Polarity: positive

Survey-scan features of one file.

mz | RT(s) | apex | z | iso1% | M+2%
151.036 | 42 | 1.2e2 | - | - | -
109.999 | 43 | 8.0e2 | - | - | -
223.986 | 43 | 5.4e2 | - | - | -
182.960 | 43 | 5.0e2 | - | - | -
640.879 | 43 | 4.6e2 | - | - | -
638.880 | 43 | 3.9e2 | - | - | -
641.878 | 43 | 3.7e2 | - | - | -
200.971 | 43 | 3.6e2 | - | - | -
213.915 | 43 | 3.5e2 | - | - | -
639.883 | 43 | 3.4e2 | - | - | -
111.008 | 43 | 3.3e2 | - | - | -
671.834 | 43 | 3.1e2 | 1 | 66 | 43
669.834 | 43 | 2.9e2 | - | - | -
382.926 | 43 | 2.7e2 | - | - | -
670.838 | 43 | 2.7e2 | - | - | -
642.873 | 43 | 2.5e2 | - | - | -
225.988 | 43 | 2.1e2 | - | - | -
413.878 | 43 | 2.1e2 | - | - | -
184.960 | 43 | 2.0e2 | - | - | -
183.963 | 43 | 1.9e2 | - | - | -
268.949 | 43 | 1.8e2 | - | - | -
383.927 | 43 | 1.6e2 | - | - | -
202.969 | 43 | 1.5e2 | - | - | -
414.882 | 43 | 1.4e2 | - | - | -
410.923 | 43 | 1.3e2 | - | - | -
415.877 | 43 | 1.2e2 | - | - | -
700.797 | 43 | 1.1e2 | - | - | -
214.918 | 43 | 1.1e2 | - | - | -
444.829 | 43 | 9.9e1 | - | - | -
112.005 | 43 | 3.5e2 | - | - | -
254.941 | 43 | 2.7e2 | - | - | -
384.928 | 43 | 1.8e2 | - | - | -
201.973 | 43 | 1.4e2 | - | - | -
112.968 | 43 | 1.1e2 | - | - | -
299.901 | 43 | 1.1e2 | - | - | -
385.921 | 43 | 1.0e2 | - | - | -
140.962 | 44 | 2.8e2 | - | - | -
224.991 | 44 | 2.0e2 | - | - | -
643.862 | 44 | 1.7e2 | - | - | -
128.020 | 44 | 1.4e2 | - | - | -
231.924 | 44 | 1.0e2 | - | - | -
114.988 | 44 | 1.6e2 | - | - | -
544.727 | 47 | 3.5e2 | - | - | -
526.755 | 47 | 2.7e2 | - | - | -
442.794 | 47 | 2.0e2 | - | - | -
190.913 | 47 | 1.0e2 | - | - | -
380.765 | 47 | 4.9e2 | - | - | -
716.610 | 47 | 3.5e2 | - | - | -
718.610 | 47 | 2.4e2 | - | - | -
800.573 | 47 | 1.8e2 | - | - | -
290.844 | 48 | 3.1e3 | 1 | 5 | 33
206.881 | 48 | 1.8e3 | - | - | -
122.923 | 48 | 1.1e3 | - | - | -
458.767 | 48 | 5.8e2 | - | - | -
208.884 | 48 | 5.8e2 | - | - | -
460.766 | 48 | 2.6e2 | - | - | -
124.923 | 48 | 2.2e2 | - | - | -
448.749 | 48 | 1.5e2 | - | - | -
374.807 | 48 | 1.4e2 | - | - | -
622.635 | 48 | 1.2e2 | - | - | -
112.896 | 49 | 5.4e2 | - | - | -
204.870 | 49 | 2.4e2 | - | - | -
185.031 | 50 | 1.3e3 | - | - | -
175.118 | 50 | 5.4e2 | - | - | -
171.017 | 50 | 1.6e2 | - | - | -
222.030 | 50 | 1.5e2 | - | - | -
187.030 | 50 | 1.2e2 | - | - | -
184.073 | 50 | 1.2e2 | - | - | -
348.774 | 50 | 1.1e2 | - | - | -
258.111 | 51 | 1.8e2 | - | - | -
174.893 | 51 | 1.8e2 | - | - | -
310.827 | 51 | 1.3e2 | - | - | -
148.057 | 51 | 7.0e2 | - | - | -
147.075 | 51 | 6.3e2 | - | - | -
130.044 | 51 | 6.2e2 | - | - | -
102.054 | 51 | 1.9e2 | - | - | -
104.069 | 52 | 2.7e2 | - | - | -
215.019 | 52 | 1.1e2 | - | - | -
219.026 | 53 | 1.9e2 | - | - | -
455.111 | 53 | 1.2e3 | 1 | 18 | 13
138.051 | 54 | 4.8e2 | - | - | -
293.060 | 54 | 1.0e3 | - | - | -
517.005 | 54 | 1.5e2 | - | - | -
263.014 | 55 | 5.7e2 | - | - | -
490.176 | 55 | 5.6e2 | - | - | -
489.194 | 55 | 3.1e2 | - | - | -
543.127 | 56 | 1.3e3 | 1 | 25 | 14
348.066 | 56 | 9.9e2 | - | - | -
325.111 | 56 | 7.5e2 | 1 | 17 | -
276.117 | 56 | 5.2e2 | - | - | -
335.062 | 56 | 4.6e2 | - | - | -
343.122 | 56 | 4.2e2 | - | - | -
705.182 | 56 | 4.1e2 | 1 | 33 | -
127.038 | 56 | 3.3e2 | - | - | -
363.067 | 56 | 3.0e2 | - | - | -
505.172 | 56 | 2.5e2 | - | - | -
116.069 | 56 | 2.5e2 | - | - | -
145.049 | 56 | 2.0e2 | - | - | -
161.092 | 56 | 1.8e2 | - | - | -
289.094 | 56 | 1.7e2 | - | - | -
523.179 | 56 | 1.5e2 | - | - | -
123.055 | 56 | 1.5e2 | - | - | -
685.239 | 56 | 1.5e2 | - | - | -
163.060 | 56 | 1.3e2 | - | - | -
649.194 | 56 | 1.3e2 | - | - | -
361.133 | 56 | 1.3e2 | - | - | -
503.205 | 56 | 2.6e2 | - | - | -
219.097 | 56 | 1.2e2 | - | - | -
527.150 | 56 | 1.1e2 | - | - | -
484.117 | 56 | 1.1e2 | - | - | -
1065.305 | 57 | 3.0e2 | 1 | 43 | 24
1407.430 | 57 | 2.2e2 | - | - | -
476.160 | 57 | 1.9e2 | - | - | -
707.215 | 57 | 1.8e2 | 1 | 28 | -
1749.539 | 57 | 1.1e2 | 1 | 104 | 61
381.062 | 57 | 3.9e3 | - | - | -
382.074 | 57 | 1.3e3 | - | - | -
383.075 | 57 | 1.0e3 | 1 | 17 | -
723.191 | 57 | 7.7e2 | 1 | 25 | 16
365.102 | 57 | 5.9e2 | 1 | 17 | 5
134.046 | 57 | 1.0e2 | - | - | -
460.200 | 58 | 5.9e2 | 1 | 19 | -
118.084 | 58 | 3.4e2 | 1 | 8 | -
797.134 | 58 | 1.3e2 | - | - | -
242.989 | 59 | 2.6e2 | - | - | -
517.005 | 59 | 2.0e2 | - | - | -
277.030 | 59 | 2.0e2 | - | - | -
859.119 | 59 | 1.8e2 | 1 | 30 | 31
623.060 | 59 | 1.1e2 | - | - | -
517.000 | 60 | 1.9e2 | - | - | -
490.178 | 63 | 1.4e2 | - | - | -
276.119 | 75 | 1.2e2 | - | - | -
277.105 | 78 | 1.1e2 | - | - | -
460.198 | 79 | 1.2e2 | - | - | -
484.114 | 80 | 3.8e2 | 1 | 22 | -
118.085 | 80 | 2.5e2 | - | - | -
348.064 | 80 | 1.1e3 | 1 | 17 | -
277.031 | 80 | 1.9e2 | - | - | -
161.092 | 80 | 1.2e2 | - | - | -
150.058 | 86 | 2.0e2 | - | - | -
133.031 | 87 | 1.2e2 | - | - | -
242.990 | 90 | 1.8e2 | - | - | -
169.013 | 90 | 1.4e2 | 1 | 13 | -
227.015 | 90 | 1.0e2 | - | - | -
129.018 | 91 | 1.9e2 | - | - | -
438.979 | 91 | 1.2e2 | - | - | -
393.982 | 92 | 2.0e2 | 1 | 17 | -
139.002 | 92 | 1.8e2 | - | - | -
437.971 | 92 | 1.5e2 | - | - | -
337.086 | 93 | 1.2e2 | 2 | 24 | -
123.042 | 109 | 3.7e2 | 1 | 11 | -
643.169 | 110 | 5.7e2 | 1 | 27 | 16
322.080 | 110 | 4.6e2 | 2 | 32 | -
130.050 | 110 | 1.4e2 | - | - | -
514.129 | 110 | 1.2e2 | - | - | -
323.085 | 110 | 1.1e2 | - | - | -
330.059 | 110 | 2.3e2 | - | - | -
322.587 | 110 | 1.2e2 | - | - | -
229.154 | 111 | 1.1e2 | - | - | -
113.033 | 111 | 1.0e2 | - | - | -
182.077 | 114 | 6.7e2 | 1 | 13 | -
613.156 | 114 | 6.4e2 | 1 | 29 | 16
165.052 | 114 | 4.4e2 | 1 | 17 | -
307.076 | 114 | 4.3e2 | 2 | 32 | -
136.074 | 114 | 2.4e2 | 1 | 14 | -
308.082 | 114 | 1.3e2 | - | - | -
147.043 | 114 | 1.0e2 | - | - | -
346.053 | 114 | 2.3e2 | 1 | 16 | -
101.022 | 114 | 1.7e2 | - | - | -
484.117 | 114 | 1.3e2 | 1 | 35 | -
170.045 | 116 | 1.0e2 | - | - | -
132.099 | 118 | 4.0e2 | 1 | 12 | -
348.068 | 118 | 3.8e2 | 1 | 19 | -
136.059 | 119 | 5.6e2 | 1 | 11 | -
269.106 | 120 | 5.7e2 | 1 | 22 | -
132.097 | 123 | 5.9e2 | - | - | -
152.056 | 123 | 2.2e2 | - | - | -
284.101 | 123 | 1.1e2 | - | - | -
346.112 | 127 | 1.8e2 | - | - | -
229.154 | 130 | 1.7e2 | 1 | 13 | -
261.146 | 131 | 1.6e2 | - | - | -
335.133 | 136 | 1.1e2 | - | - | -
305.120 | 146 | 1.2e2 | - | - | -
247.128 | 148 | 1.5e2 | - | - | -
167.089 | 153 | 1.7e2 | - | - | -
121.083 | 153 | 1.4e2 | - | - | -
384.112 | 159 | 4.2e2 | 1 | 22 | -
242.101 | 162 | 1.2e2 | - | - | -
220.116 | 163 | 5.1e2 | - | - | -
219.132 | 164 | 2.7e2 | - | - | -
404.148 | 167 | 1.3e2 | - | - | -
219.050 | 167 | 1.6e2 | - | - | -
219.048 | 171 | 2.2e2 | - | - | -
259.042 | 171 | 2.2e2 | - | - | -
203.137 | 171 | 1.7e2 | - | - | -
474.170 | 176 | 7.8e2 | 1 | 29 | -
319.136 | 176 | 2.3e2 | - | - | -
298.096 | 182 | 1.4e2 | 1 | 15 | -
501.121 | 183 | 3.2e2 | 1 | 23 | -
235.144 | 186 | 1.2e2 | - | - | -
229.154 | 187 | 1.1e2 | - | - | -
448.189 | 188 | 9.8e2 | 1 | 27 | -
188.065 | 192 | 7.4e2 | - | - | -
205.095 | 192 | 3.4e2 | - | - | -
189.072 | 192 | 1.5e2 | - | - | -
307.170 | 194 | 2.1e2 | 1 | 19 | -
561.239 | 196 | 4.1e2 | 1 | 25 | -
231.169 | 201 | 3.0e2 | - | - | -
449.164 | 206 | 1.1e2 | - | - | -
787.230 | 208 | 1.4e2 | - | - | -
611.163 | 211 | 1.7e2 | 1 | 42 | -
611.157 | 211 | 1.9e2 | 1 | 39 | -
347.131 | 214 | 2.6e2 | - | - | -
438.188 | 214 | 2.1e2 | 1 | 30 | -
603.132 | 216 | 1.7e2 | - | - | -
582.151 | 217 | 3.2e3 | 1 | 32 | 8
1161.293 | 217 | 5.0e2 | 1 | 59 | 22
563.139 | 217 | 2.6e2 | 1 | 32 | -
580.143 | 217 | 2.1e2 | - | - | -
613.139 | 217 | 1.4e2 | 1 | 35 | -
579.131 | 217 | 1.2e2 | - | - | -
580.138 | 217 | 2.0e2 | - | - | -
438.188 | 218 | 2.0e2 | - | - | -
177.054 | 219 | 1.3e2 | - | - | -
449.106 | 220 | 1.7e2 | - | - | -
467.118 | 220 | 1.2e2 | 1 | 34 | -
401.158 | 223 | 1.2e2 | - | - | -
773.213 | 223 | 1.0e2 | - | - | -
743.201 | 223 | 1.0e2 | 1 | 39 | -
408.177 | 226 | 2.6e2 | 1 | 21 | -
595.162 | 227 | 2.6e2 | 1 | 40 | -
1214.211 | 228 | 1.3e2 | 1 | 104 | -
582.150 | 228 | 5.1e3 | 1 | 35 | 8
1161.292 | 228 | 5.0e2 | 1 | 57 | 23
1741.437 | 228 | 4.9e2 | 1 | 84 | 45
563.136 | 228 | 3.7e2 | 1 | 28 | 10
580.144 | 228 | 3.4e2 | - | - | -
579.133 | 228 | 2.3e2 | - | - | -
582.878 | 228 | 1.5e2 | - | - | -
580.139 | 229 | 3.3e2 | - | - | -
613.141 | 229 | 2.1e2 | 1 | 33 | -
1183.266 | 229 | 1.1e2 | 1 | 80 | -
603.132 | 229 | 2.0e2 | - | - | -
408.179 | 231 | 2.5e2 | - | - | -
1161.291 | 232 | 3.7e2 | 1 | 63 | -
245.185 | 232 | 2.3e2 | - | - | -
1145.296 | 233 | 1.9e2 | 1 | 64 | 25
422.157 | 233 | 1.8e2 | - | - | -
566.155 | 233 | 2.7e3 | 1 | 30 | 6
547.143 | 233 | 2.8e2 | - | - | -
587.133 | 234 | 1.5e2 | - | - | -
233.085 | 234 | 1.1e2 | - | - | -
612.162 | 236 | 5.4e3 | 1 | 35 | 9
449.104 | 236 | 5.5e2 | - | - | -
1221.308 | 236 | 4.2e2 | 1 | 59 | 26
610.151 | 236 | 3.6e2 | - | - | -
633.140 | 236 | 1.8e2 | 1 | 36 | -
1831.464 | 236 | 1.7e2 | - | - | -
665.074 | 236 | 1.4e2 | - | - | -
1243.293 | 236 | 1.2e2 | - | - | -
633.147 | 236 | 2.0e2 | - | - | -
643.148 | 236 | 2.0e2 | 1 | 28 | 10
609.143 | 236 | 1.8e2 | - | - | -
664.070 | 236 | 1.6e2 | - | - | -
1274.229 | 236 | 1.4e2 | 1 | 99 | -
665.082 | 236 | 1.3e2 | 1 | 30 | -
515.135 | 237 | 1.2e2 | 1 | 21 | -
727.209 | 238 | 1.8e2 | 1 | 37 | 16
757.215 | 238 | 1.2e2 | - | - | -
422.157 | 239 | 2.2e2 | 1 | 18 | -
291.174 | 239 | 1.2e2 | - | - | -
595.161 | 240 | 4.1e2 | 1 | 33 | -
337.054 | 241 | 3.2e2 | 1 | 21 | -
652.805 | 242 | 1.7e2 | 1 | 29 | -
587.137 | 243 | 2.2e2 | - | - | -
547.141 | 244 | 5.8e2 | 1 | 28 | 6
1693.451 | 244 | 4.2e2 | 1 | 91 | 46
1129.300 | 244 | 4.1e2 | 1 | 54 | -
1151.279 | 244 | 1.7e2 | 1 | 59 | -
566.862 | 244 | 1.4e2 | - | - | -
1183.216 | 244 | 1.0e2 | - | - | -
566.151 | 244 | 5.2e3 | 1 | 35 | 7
567.341 | 244 | 1.7e2 | - | - | -
727.203 | 245 | 1.0e2 | 1 | 43 | -
340.068 | 246 | 1.1e3 | - | - | -
341.080 | 246 | 3.0e2 | - | - | -
730.041 | 246 | 2.0e2 | 1 | 73 | 24
1068.104 | 246 | 1.4e2 | 1 | 85 | -
787.226 | 246 | 1.3e2 | - | - | -
437.986 | 246 | 1.0e2 | 1 | 16 | -
611.160 | 246 | 3.1e2 | 1 | 28 | 12
449.093 | 247 | 3.2e3 | - | - | -
450.107 | 247 | 1.1e3 | 1 | 27 | -
431.095 | 247 | 1.3e2 | - | - | -
448.098 | 248 | 1.9e2 | - | - | -
773.190 | 249 | 1.4e2 | - | - | -
566.154 | 250 | 3.0e3 | 1 | 31 | 7
547.142 | 250 | 4.0e2 | 1 | 30 | -
587.136 | 250 | 2.1e2 | 1 | 31 | -
1129.304 | 250 | 1.5e2 | 1 | 50 | -
563.207 | 252 | 1.0e2 | - | - | -
237.189 | 255 | 1.0e2 | - | - | -
236.174 | 256 | 6.1e2 | - | - | -
617.145 | 257 | 2.5e2 | - | - | -
596.166 | 257 | 4.9e3 | 1 | 34 | 8
433.109 | 257 | 6.1e2 | 1 | 27 | -
648.074 | 257 | 2.0e2 | - | - | -
1242.226 | 257 | 1.7e2 | - | - | -
596.899 | 257 | 1.6e2 | - | - | -
649.080 | 258 | 1.4e2 | 1 | 32 | -
1211.307 | 258 | 1.4e2 | 1 | 62 | -
480.217 | 260 | 1.0e3 | 1 | 29 | -
758.198 | 263 | 4.7e3 | 1 | 32 | 8
565.152 | 263 | 3.5e2 | 1 | 29 | 8
779.177 | 263 | 1.9e2 | - | - | -
179.069 | 263 | 1.4e2 | 1 | 14 | -
756.187 | 264 | 1.2e2 | - | - | -
1514.394 | 264 | 1.1e2 | 1 | 42 | -
483.238 | 265 | 2.0e2 | - | - | -
626.178 | 265 | 5.5e3 | 1 | 34 | 8
788.210 | 265 | 3.6e3 | 1 | 33 | 8
482.234 | 265 | 7.5e2 | 1 | 27 | -
463.121 | 265 | 3.7e2 | - | - | -
1411.378 | 265 | 1.8e2 | 1 | 62 | 34
647.154 | 265 | 1.8e2 | 1 | 42 | -
647.162 | 266 | 2.3e2 | 1 | 33 | 12
678.088 | 266 | 1.2e2 | - | - | -
819.197 | 266 | 1.1e2 | 1 | 49 | -
535.141 | 267 | 5.0e2 | 1 | 33 | 5
480.218 | 268 | 8.2e2 | 1 | 24 | -
482.234 | 270 | 5.7e2 | 1 | 30 | -
771.210 | 270 | 1.3e2 | 1 | 33 | -
801.220 | 271 | 1.7e2 | - | - | -
653.134 | 271 | 1.5e2 | - | - | -
683.142 | 272 | 1.1e3 | 1 | 31 | 9
653.142 | 272 | 1.1e2 | - | - | -
595.162 | 272 | 6.6e2 | 1 | 32 | 11
579.170 | 272 | 1.0e2 | - | - | -
433.107 | 273 | 9.2e2 | 1 | 25 | -
609.184 | 275 | 1.0e2 | 1 | 36 | -
787.202 | 276 | 2.2e2 | - | - | -
581.146 | 277 | 3.5e2 | 1 | 33 | -
347.166 | 278 | 2.5e2 | - | - | -
339.068 | 279 | 6.4e2 | 1 | 19 | -
503.187 | 280 | 8.0e2 | 1 | 30 | 6
669.164 | 280 | 3.5e2 | 1 | 36 | 12
593.147 | 280 | 3.0e2 | - | - | -
311.127 | 280 | 2.4e2 | 1 | 30 | -
341.138 | 280 | 1.7e2 | - | - | -
323.127 | 280 | 1.6e2 | - | - | -
543.181 | 280 | 1.4e2 | 1 | 37 | -
538.225 | 280 | 1.3e2 | - | - | -
757.196 | 280 | 9.1e2 | 1 | 40 | 12
787.206 | 281 | 3.5e2 | - | - | -
331.155 | 282 | 1.6e2 | - | - | -
147.044 | 282 | 1.1e2 | - | - | -
463.119 | 283 | 8.1e2 | 1 | 28 | 10
448.095 | 284 | 1.6e2 | - | - | -
449.095 | 284 | 2.9e3 | - | - | -
450.107 | 284 | 9.6e2 | 1 | 30 | -
287.054 | 284 | 2.0e2 | - | - | -
339.069 | 285 | 2.6e2 | - | - | -
655.184 | 285 | 2.1e2 | 1 | 40 | -
479.114 | 286 | 7.9e2 | 1 | 21 | -
321.059 | 286 | 2.5e2 | 1 | 22 | -
823.206 | 291 | 1.9e2 | - | - | -
802.224 | 291 | 7.0e3 | 1 | 32 | 8
1601.446 | 291 | 1.2e2 | - | - | -
177.054 | 291 | 1.2e2 | - | - | -
741.197 | 292 | 6.6e3 | 1 | 38 | 11
1571.435 | 292 | 1.5e2 | 1 | 76 | 38
331.077 | 292 | 8.3e2 | 1 | 25 | -
493.130 | 292 | 7.6e2 | 1 | 29 | -
1541.433 | 292 | 1.3e2 | 1 | 80 | 45
772.210 | 293 | 7.5e3 | 1 | 32 | 7
773.973 | 293 | 1.3e2 | - | - | -
825.136 | 293 | 1.2e2 | 1 | 33 | 36
793.193 | 294 | 2.3e2 | - | - | -
385.128 | 294 | 1.6e2 | 1 | 29 | -
655.182 | 295 | 5.1e2 | - | - | -
347.076 | 295 | 1.6e2 | - | - | -
509.132 | 295 | 1.1e2 | - | - | -
515.151 | 297 | 6.4e2 | 1 | 33 | -
677.203 | 297 | 1.3e2 | - | - | -
717.200 | 297 | 1.0e2 | - | - | -
579.168 | 298 | 5.2e2 | 1 | 27 | 21
671.189 | 300 | 1.5e2 | 1 | 51 | -
569.313 | 301 | 1.1e2 | - | - | -
639.188 | 302 | 3.6e3 | 1 | 33 | 9
655.185 | 303 | 1.0e2 | 1 | 37 | -
609.178 | 304 | 1.2e3 | 1 | 33 | 9
577.151 | 306 | 9.9e2 | 1 | 33 | -
625.174 | 307 | 5.9e2 | - | - | -
447.180 | 307 | 3.0e2 | 1 | 22 | -
741.199 | 308 | 1.1e3 | 1 | 40 | -
317.027 | 308 | 2.4e2 | 1 | 20 | 5
569.187 | 308 | 1.6e2 | 1 | 29 | -
595.166 | 308 | 3.4e2 | 1 | 26 | 7
787.205 | 308 | 3.3e2 | 1 | 39 | 14
801.221 | 310 | 4.9e2 | 1 | 38 | 15
